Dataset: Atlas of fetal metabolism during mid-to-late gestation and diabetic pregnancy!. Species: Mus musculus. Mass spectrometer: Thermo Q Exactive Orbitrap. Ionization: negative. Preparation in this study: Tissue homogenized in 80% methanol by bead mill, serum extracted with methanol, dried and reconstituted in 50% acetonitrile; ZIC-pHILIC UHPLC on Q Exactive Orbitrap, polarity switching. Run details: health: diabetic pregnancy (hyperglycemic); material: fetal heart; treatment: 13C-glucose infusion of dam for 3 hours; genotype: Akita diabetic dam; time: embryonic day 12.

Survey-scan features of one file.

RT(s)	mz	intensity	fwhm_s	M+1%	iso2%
768	186.9639	1.2e4	166	-	-
768	199.9524	9.9e3	95	-	-
768	254.9110	9.1e3	64	-	-
768	275.9340	7.6e3	20	-	-
771	94.9914	1.1e5	24	-	-
771	164.9824	2.4e4	91	-	-
771	260.9280	2.2e4	126	-	-
771	163.9859	1.3e4	84	-	-
774	184.9891	2.2e4	174	-	-
774	341.1903	1.9e4	20	-	-
774	116.9139	1.1e4	40	-	-
778	106.0395	3.3e4	20	-	-
778	112.9357	2.0e4	27	-	-
778	337.0259	1.1e4	30	-	-
778	317.0230	1.1e4	23	-	-
778	225.9981	1.1e4	17	-	-
778	182.0083	1.0e4	13	-	-
778	163.0600	7.9e3	400	-	-
778	159.1012	7.5e3	119	-	-
781	131.0810	1.8e5	23	5	-
781	235.0776	1.1e5	30	-	-
781	369.1963	9.6e4	20	16	-
781	301.0494	6.9e4	30	-	-
781	279.0676	6.8e4	30	-	-
781	384.1907	6.8e4	27	13	-
781	293.0621	6.5e4	27	-	-
781	347.2145	5.4e4	20	-	-
781	229.0606	5.2e4	27	-	-
781	178.0583	5.2e4	23	-	-
781	271.0804	4.5e4	30	-	-
781	225.0028	4.5e4	20	-	-
781	257.0857	4.3e4	30	-	-
781	362.1465	3.9e4	27	-	-
781	295.0323	3.5e4	30	-	-
781	174.1004	3.4e4	27	-	-
781	391.1782	3.3e4	20	-	-
781	315.0437	3.2e4	27	-	-
781	253.0753	3.0e4	27	-	-
781	211.0588	2.3e4	30	-	-
781	319.0472	1.9e4	27	-	-
781	156.0763	1.7e4	27	-	-
781	341.0417	1.4e4	30	-	-
781	475.1607	1.1e4	13	-	-
781	295.0412	1.1e4	30	-	-
781	384.1282	1.0e4	20	-	-
781	373.0644	9.3e3	27	-	-
781	331.0088	8.4e3	17	-	-
784	213.0830	3.9e4	23	-	-
784	173.1283	2.2e4	27	-	-
784	251.0931	2.2e4	30	-	-
784	197.9565	2.1e4	119	-	-
784	335.0247	2.1e4	34	-	-
784	173.0967	1.3e4	17	-	-
784	385.0312	1.1e4	27	-	-
784	251.0517	1.0e4	20	-	-
784	377.0360	1.0e4	23	-	-
784	137.9896	8.1e3	105	-	-
784	224.0189	8.0e3	13	-	-
784	315.0321	7.7e3	23	-	-
788	182.9810	2.2e4	47	-	-
788	196.9745	1.7e4	17	-	-
788	106.9421	1.5e4	33	-	-
788	400.9953	9.7e3	23	-	-
788	365.1899	9.0e3	13	-	-
788	234.1568	7.8e3	170	-	-
788	329.0700	7.7e3	13	-	-
791	209.0078	5.2e4	20	-	-
791	173.0804	1.3e4	297	-	-
794	317.8727	2.7e4	27	-	-
798	153.0653	1.4e4	24	-	-
798	275.9341	7.3e3	34	-	-
804	240.8886	1.0e4	274	-	-
804	360.8866	7.7e3	74	-	-
804	149.0592	7.2e3	92	-	-
808	94.9914	1.4e5	37	-	-
811	196.9273	9.4e3	249	-	-
815	209.1005	5.5e4	24	-	-
815	249.0935	1.7e4	24	-	-
815	219.9386	1.3e4	146	-	-
815	307.0782	1.0e4	17	-	-
815	293.0833	1.0e4	24	-	-
815	394.8484	8.1e3	27	-	-
815	184.9939	7.3e3	27	-	-
818	315.0648	1.2e4	14	-	-
822	225.0028	6.1e4	20	-	-
822	174.9164	1.2e4	304	-	-
822	180.9879	1.0e4	115	-	-
825	241.9931	3.6e4	21	-	-
829	258.0035	1.4e4	17	-	-
829	186.9320	9.2e3	154	-	-
832	184.9329	2.4e4	28	-	-
832	196.9025	8.4e3	48	-	-
835	282.8545	1.0e5	28	-	-
835	183.0267	3.5e4	14	-	-
835	182.8954	3.4e4	62	-	-
835	322.8467	3.4e4	28	-	-
835	380.8306	2.1e4	42	-	-
835	388.8185	1.9e4	28	-	-
835	276.8464	1.9e4	24	-	-
835	493.9418	1.7e4	31	-	-
